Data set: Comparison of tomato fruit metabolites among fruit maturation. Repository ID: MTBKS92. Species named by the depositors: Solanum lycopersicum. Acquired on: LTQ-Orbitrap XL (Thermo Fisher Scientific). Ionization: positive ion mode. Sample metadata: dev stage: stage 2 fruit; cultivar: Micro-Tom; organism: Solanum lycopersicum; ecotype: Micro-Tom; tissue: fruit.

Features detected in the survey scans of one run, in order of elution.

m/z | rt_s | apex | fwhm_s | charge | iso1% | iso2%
424.218 | 436 | 4.9e4 | 16 | - | - | -
198.897 | 436 | 3.8e4 | 56 | - | - | -
551.384 | 437 | 4.6e4 | 16 | 1 | 39 | -
479.275 | 437 | 4.3e4 | 18 | - | - | -
405.238 | 437 | 4.1e4 | 18 | - | - | -
467.275 | 439 | 5.7e4 | 19 | - | - | -
370.171 | 440 | 5.3e4 | 15 | - | - | -
193.097 | 441 | 4.5e4 | 16 | - | - | -
483.234 | 443 | 5.9e4 | 16 | 1 | 31 | -
235.185 | 444 | 5.1e4 | 16 | - | - | -
235.176 | 444 | 4.3e4 | 15 | - | - | -
254.191 | 444 | 4.3e4 | 6 | - | - | -
145.050 | 445 | 2.9e5 | 80 | - | - | -
340.160 | 445 | 2.2e5 | 19 | 1 | 16 | -
325.092 | 449 | 4.3e4 | 23 | - | - | -
584.219 | 453 | 2.5e5 | 13 | 1 | 26 | 4
325.113 | 453 | 4.2e4 | 15 | - | - | -
444.207 | 455 | 3.2e5 | 14 | 1 | 19 | -
292.212 | 456 | 9.2e4 | 16 | - | - | -
488.170 | 456 | 6.8e4 | 15 | 1 | 24 | -
406.207 | 458 | 7.6e4 | 15 | 1 | 23 | -
301.092 | 463 | 5.0e4 | 19 | - | - | -
139.039 | 464 | 8.7e4 | 16 | - | - | -
318.118 | 464 | 7.3e4 | 16 | - | - | -
346.132 | 466 | 3.5e5 | 20 | 1 | 18 | 5
348.165 | 469 | 8.7e4 | 18 | 1 | 21 | -
145.050 | 472 | 3.5e5 | 16 | - | - | -
343.102 | 472 | 1.3e5 | 18 | 1 | 19 | -
181.050 | 472 | 1.2e5 | 18 | 1 | 13 | -
360.129 | 472 | 8.2e4 | 16 | - | - | -
648.225 | 474 | 4.3e4 | 15 | - | - | -
469.145 | 475 | 2.7e5 | 14 | 1 | 18 | -
121.122 | 477 | 2.9e5 | 217 | - | - | -
230.175 | 477 | 6.8e4 | 18 | - | - | -
338.145 | 479 | 4.8e4 | 17 | - | - | -
508.185 | 479 | 4.7e4 | 15 | - | - | -
396.186 | 481 | 7.0e4 | 14 | - | - | -
517.155 | 482 | 2.9e5 | 12 | 1 | 23 | -
234.134 | 482 | 4.5e4 | 24 | - | - | -
344.134 | 484 | 3.5e5 | 16 | 1 | 17 | -
217.155 | 484 | 3.2e5 | 12 | 1 | 9 | -
211.096 | 484 | 6.2e4 | 19 | - | - | -
327.107 | 484 | 4.3e4 | 14 | - | - | -
278.106 | 484 | 4.2e4 | 14 | - | - | -
390.176 | 486 | 2.1e5 | 17 | 1 | 17 | -
295.129 | 486 | 9.1e4 | 14 | 1 | 16 | -
165.055 | 486 | 8.3e4 | 17 | - | - | -
362.217 | 486 | 3.9e4 | 182 | - | - | -
406.171 | 488 | 6.6e4 | 17 | - | - | -
392.155 | 491 | 7.8e4 | 15 | - | - | -
262.165 | 491 | 5.9e4 | 64 | - | - | -
405.175 | 493 | 2.6e5 | 26 | 1 | 19 | -
444.236 | 493 | 6.6e4 | 10 | 2 | 30 | -
235.144 | 494 | 3.2e5 | 15 | 1 | 14 | -
323.160 | 494 | 2.8e5 | 16 | 1 | 17 | -
282.155 | 494 | 2.0e5 | 14 | 1 | 13 | -
181.050 | 494 | 1.1e5 | 18 | - | - | -
265.128 | 494 | 6.0e4 | 14 | - | - | -
396.014 | 494 | 5.7e4 | 16 | - | - | -
318.155 | 494 | 4.1e4 | 16 | - | - | -
292.212 | 496 | 1.5e5 | 26 | 1 | 13 | -
343.102 | 496 | 7.9e4 | 16 | - | - | -
427.055 | 496 | 4.8e4 | 18 | - | - | -
367.060 | 496 | 4.1e4 | 11 | - | - | -
360.129 | 497 | 6.8e4 | 18 | 1 | 23 | -
314.280 | 499 | 1.4e5 | 12 | 1 | 20 | -
428.213 | 499 | 1.0e5 | 12 | 1 | 21 | -
447.245 | 499 | 4.5e4 | 11 | - | - | -
295.085 | 499 | 4.0e4 | 31 | - | - | -
248.113 | 501 | 6.4e4 | 17 | - | - | -
243.123 | 501 | 6.2e4 | 28 | - | - | -
325.113 | 501 | 6.1e4 | 8 | - | - | -
206.081 | 501 | 4.4e4 | 11 | - | - | -
212.092 | 502 | 3.4e5 | 9 | 1 | 10 | -
163.060 | 502 | 3.2e5 | 12 | 1 | 8 | -
166.086 | 502 | 2.9e5 | 9 | - | - | -
230.102 | 502 | 2.9e5 | 9 | 1 | 12 | -
254.102 | 502 | 1.8e5 | 9 | 1 | 11 | -
204.087 | 502 | 1.5e5 | 9 | - | - | -
128.071 | 502 | 1.4e5 | 11 | - | - | -
237.087 | 502 | 1.2e5 | 12 | - | - | -
109.028 | 502 | 1.2e5 | 18 | - | - | -
224.055 | 502 | 8.1e4 | 9 | - | - | -
104.071 | 502 | 7.5e4 | 11 | - | - | -
236.092 | 502 | 7.3e4 | 9 | - | - | -
146.081 | 502 | 5.7e4 | 8 | - | - | -
161.044 | 502 | 5.7e4 | 8 | - | - | -
206.045 | 502 | 5.5e4 | 11 | - | - | -
223.118 | 502 | 5.2e4 | 12 | - | - | -
123.055 | 502 | 5.1e4 | 26 | - | - | -
385.092 | 502 | 5.0e4 | 11 | - | - | -
184.097 | 502 | 4.8e4 | 11 | - | - | -
216.123 | 502 | 4.7e4 | 11 | - | - | -
210.076 | 502 | 4.6e4 | 11 | - | - | -
136.076 | 502 | 4.0e4 | 13 | - | - | -
188.092 | 502 | 3.9e4 | 8 | - | - | -
369.012 | 502 | 3.8e4 | 6 | - | - | -
177.167 | 503 | 8.0e4 | 15 | 2 | 28 | -
384.150 | 505 | 9.1e4 | 18 | 1 | 14 | -
353.327 | 505 | 4.3e4 | 13 | - | - | -
466.192 | 507 | 5.3e4 | 15 | 1 | 22 | -
436.342 | 507 | 3.8e4 | 166 | - | - | -
257.649 | 509 | 4.0e4 | 12 | - | - | -
203.223 | 510 | 6.6e4 | 14 | - | - | -
176.160 | 512 | 2.7e5 | 14 | 2 | 21 | -
351.312 | 512 | 1.9e5 | 16 | 1 | 22 | -
167.646 | 512 | 1.4e5 | 16 | 2 | 24 | -
386.202 | 512 | 1.4e5 | 14 | 1 | 17 | -
159.133 | 512 | 5.3e4 | 10 | - | - | -
254.186 | 512 | 4.5e4 | 12 | - | - | -
366.212 | 514 | 8.4e4 | 12 | - | - | -
503.146 | 515 | 1.3e5 | 19 | 1 | 16 | -
370.171 | 517 | 5.9e4 | 12 | - | - | -
325.092 | 519 | 7.7e4 | 19 | 1 | 19 | -
343.102 | 519 | 7.0e4 | 14 | 1 | 20 | -
424.218 | 521 | 1.5e5 | 17 | 1 | 24 | -
466.155 | 521 | 1.0e5 | 14 | 1 | 24 | -
207.102 | 522 | 3.2e5 | 9 | - | - | -
325.113 | 522 | 7.1e4 | 21 | - | - | -
406.171 | 526 | 2.8e5 | 18 | 1 | 19 | -
244.118 | 526 | 4.4e4 | 25 | - | - | -
207.102 | 528 | 3.4e5 | 7 | 1 | 14 | -
387.165 | 528 | 3.2e5 | 16 | 1 | 20 | -
854.365 | 528 | 4.2e4 | 9 | 1 | 47 | -
271.118 | 529 | 8.1e4 | 16 | - | - | -
450.233 | 529 | 7.2e4 | 18 | 1 | 26 | -
427.157 | 529 | 5.0e4 | 18 | - | - | -
532.250 | 531 | 1.9e5 | 16 | 1 | 29 | -
389.181 | 531 | 3.8e4 | 15 | - | - | -
342.176 | 535 | 3.6e5 | 13 | 1 | 14 | -
325.149 | 535 | 1.5e5 | 13 | 1 | 20 | -
163.097 | 535 | 8.6e4 | 15 | - | - | -
326.181 | 537 | 1.4e5 | 15 | 1 | 14 | -
314.280 | 537 | 6.5e4 | 13 | - | - | -
475.192 | 537 | 5.0e4 | 18 | - | - | -
341.123 | 537 | 3.9e4 | 15 | - | - | -
460.265 | 539 | 6.0e4 | 13 | 1 | 25 | -
147.102 | 539 | 4.1e4 | 15 | - | - | -
247.133 | 541 | 5.8e4 | 13 | - | - | -
906.433 | 541 | 5.4e4 | 9 | 1 | 40 | -
467.189 | 541 | 5.3e4 | 15 | 1 | 18 | -
499.126 | 541 | 4.6e4 | 15 | - | - | -
498.118 | 541 | 3.8e4 | 15 | - | - | -
163.075 | 543 | 1.5e5 | 14 | - | - | -
360.165 | 543 | 1.4e5 | 16 | 1 | 19 | -
274.201 | 543 | 1.1e5 | 16 | 1 | 16 | -
499.202 | 543 | 6.6e4 | 15 | 1 | 20 | -
490.265 | 543 | 5.2e4 | 17 | - | - | -
446.111 | 546 | 7.1e4 | 17 | 1 | 20 | -
407.191 | 548 | 4.5e4 | 38 | - | - | -
424.218 | 549 | 1.7e5 | 13 | 1 | 19 | -
370.171 | 551 | 3.3e5 | 16 | 1 | 15 | 12
353.144 | 551 | 8.1e4 | 14 | - | - | -
245.138 | 551 | 7.1e4 | 22 | - | - | -
165.055 | 554 | 1.2e5 | 15 | - | - | -
180.102 | 554 | 9.7e4 | 17 | - | - | -
298.212 | 555 | 1.6e5 | 10 | 1 | 19 | -
147.044 | 555 | 1.3e5 | 15 | 1 | 12 | -
585.292 | 555 | 4.5e4 | 9 | - | - | -
619.250 | 555 | 4.4e4 | 10 | - | - | -
362.181 | 561 | 1.6e5 | 13 | 1 | 18 | -
493.155 | 561 | 1.2e5 | 14 | 1 | 16 | -
244.118 | 561 | 3.7e4 | 24 | - | - | -
568.260 | 563 | 7.9e4 | 19 | 1 | 26 | -
183.102 | 563 | 6.9e4 | 36 | - | - | -
325.113 | 564 | 1.2e5 | 15 | - | - | -
448.194 | 568 | 1.9e5 | 12 | 1 | 17 | -
398.202 | 568 | 8.0e4 | 12 | - | - | -
231.113 | 568 | 7.5e4 | 12 | - | - | -
382.207 | 570 | 4.7e4 | 12 | - | - | -
438.233 | 571 | 2.5e5 | 13 | 1 | 19 | -
276.181 | 571 | 1.4e5 | 13 | 1 | 11 | -
258.170 | 571 | 4.4e4 | 13 | - | - | -
352.160 | 573 | 2.1e5 | 18 | 1 | 17 | -
792.292 | 573 | 1.3e5 | 12 | 1 | 38 | -
362.145 | 573 | 1.0e5 | 16 | 1 | 18 | -
173.081 | 573 | 5.7e4 | 16 | - | - | -
517.155 | 575 | 3.2e5 | 15 | 1 | 22 | -
442.101 | 575 | 8.6e4 | 21 | 1 | 26 | -
293.161 | 575 | 6.4e4 | 11 | - | - | -
664.292 | 575 | 5.8e4 | 13 | 1 | 25 | -
280.995 | 575 | 4.1e4 | 24 | - | - | -
214.107 | 575 | 3.8e4 | 13 | - | - | -
212.092 | 576 | 3.6e5 | 9 | 1 | 13 | -
166.086 | 576 | 2.2e5 | 11 | 1 | 10 | -
254.102 | 576 | 2.1e5 | 9 | 1 | 12 | -
237.087 | 576 | 1.9e5 | 9 | - | - | -
204.087 | 576 | 1.5e5 | 9 | - | - | -
238.071 | 576 | 1.3e5 | 9 | - | - | -
153.127 | 576 | 1.2e5 | 23 | - | - | -
248.113 | 576 | 9.8e4 | 11 | - | - | -
218.081 | 576 | 8.5e4 | 11 | - | - | -
236.092 | 576 | 7.2e4 | 11 | - | - | -
192.066 | 576 | 6.9e4 | 9 | - | - | -
146.081 | 576 | 6.5e4 | 8 | - | - | -
206.081 | 576 | 5.9e4 | 9 | - | - | -
333.191 | 576 | 5.0e4 | 11 | - | - | -
223.118 | 576 | 4.7e4 | 11 | - | - | -
161.044 | 576 | 4.3e4 | 8 | - | - | -
125.023 | 576 | 4.0e4 | 11 | - | - | -
